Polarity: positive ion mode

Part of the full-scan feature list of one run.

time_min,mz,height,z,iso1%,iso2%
16.77,515.320,2.0e1,-,-,-
16.78,538.494,6.3e1,-,-,-
16.78,552.512,6.1e1,-,-,-
16.78,630.550,3.8e1,-,-,-
16.78,182.191,2.9e1,-,-,-
16.78,647.570,2.9e1,-,-,-
16.78,569.546,2.6e1,-,-,-
16.78,542.534,2.6e1,-,-,-
16.78,559.052,2.6e1,-,-,-
16.79,551.146,6.5e1,-,-,-
16.79,566.529,6.5e1,-,-,-
16.79,582.554,4.8e1,-,-,-
16.79,520.109,4.2e1,-,-,-
16.79,644.562,4.1e1,-,-,-
16.79,548.481,3.5e1,-,-,-
16.79,566.163,3.0e1,-,-,-
16.79,521.450,2.0e1,-,-,-
16.79,592.542,7.1e1,-,-,-
16.79,519.102,6.6e1,-,-,-
16.79,564.161,6.0e1,-,-,-
16.79,552.146,4.3e1,-,-,-
16.79,609.566,4.2e1,-,-,-
16.79,524.472,4.1e1,-,-,-
16.79,427.267,3.8e1,-,-,-
16.79,630.543,3.5e1,-,-,-
16.79,565.147,2.9e1,-,-,-
16.79,535.460,2.7e1,-,-,-
16.79,102.093,2.4e1,-,-,-
16.79,521.098,2.3e1,-,-,-
16.79,601.498,2.2e1,-,-,-
16.79,103.964,1.7e1,-,-,-
16.80,550.503,4.7e1,-,-,-
16.80,676.609,4.2e1,-,-,-
16.80,545.079,3.3e1,1,55,-
16.80,614.518,3.3e1,-,-,-
16.80,621.567,3.1e1,-,-,-
16.80,496.455,2.3e1,-,-,-
16.80,532.449,2.0e1,-,-,-
16.80,506.444,2.0e1,-,-,-
16.81,606.555,7.5e1,-,-,-
16.81,634.583,6.7e1,-,-,-
16.81,618.556,5.9e1,-,-,-
16.81,588.506,4.3e1,-,-,-
16.81,621.395,3.8e1,-,-,-
16.81,510.466,3.6e1,-,-,-
16.81,672.594,3.1e1,-,-,-
16.81,704.658,2.4e1,-,-,-
16.81,509.456,2.3e1,-,-,-
16.81,673.580,1.9e1,-,-,-
16.82,664.629,4.9e1,-,-,-
16.82,554.530,4.2e1,-,-,-
16.82,633.565,3.1e1,-,-,-
16.82,146.981,2.8e1,-,-,-
16.82,508.453,2.7e1,-,-,-
16.82,598.586,2.5e1,-,-,-
16.82,670.571,2.4e1,-,-,-
16.82,682.583,2.4e1,-,-,-
16.82,653.640,2.0e1,-,-,-
16.82,217.097,1.7e1,-,-,-
16.83,620.566,7.3e1,-,-,-
16.83,539.498,3.9e1,-,-,-
16.83,524.491,3.8e1,-,-,-
16.83,537.485,3.7e1,-,-,-
16.83,522.472,3.6e1,-,-,-
16.83,597.571,2.9e1,-,-,-
16.84,609.444,1.6e1,-,-,-
16.85,592.537,8.0e1,1,42,-
16.85,524.476,4.1e1,-,-,-
16.85,273.158,3.9e1,-,-,-
16.85,129.991,3.8e1,-,-,-
16.85,534.462,3.0e1,-,-,-
16.85,567.534,2.9e1,-,-,-
16.85,712.615,1.8e1,-,-,-
16.85,693.651,1.6e1,-,-,-
16.86,634.567,5.7e1,-,-,-
16.86,158.966,3.8e1,-,-,-
16.86,635.589,3.6e1,-,-,-
16.86,215.122,2.7e1,-,-,-
16.86,591.535,2.3e1,-,-,-
16.86,304.967,2.3e1,-,-,-
16.87,620.576,6.7e1,-,-,-
16.87,648.589,5.5e1,-,-,-
16.87,636.600,5.3e1,-,-,-
16.87,265.953,5.1e1,-,-,-
16.87,610.581,4.8e1,-,-,-
16.87,638.605,4.1e1,-,-,-
16.87,664.619,4.0e1,-,-,-
16.87,540.517,3.9e1,-,-,-
16.87,560.481,3.6e1,-,-,-
16.87,551.499,2.9e1,-,-,-
16.87,430.886,2.3e1,-,-,-
16.88,618.546,5.2e1,-,-,-
16.88,658.577,3.7e1,-,-,-
16.88,556.537,2.5e1,-,-,-
16.88,111.021,1.7e1,-,-,-
16.89,226.948,6.1e1,-,-,-
16.89,538.509,5.6e1,-,-,-
16.89,602.521,4.2e1,-,-,-
16.89,616.537,3.8e1,-,-,-
16.89,579.516,3.6e1,-,-,-
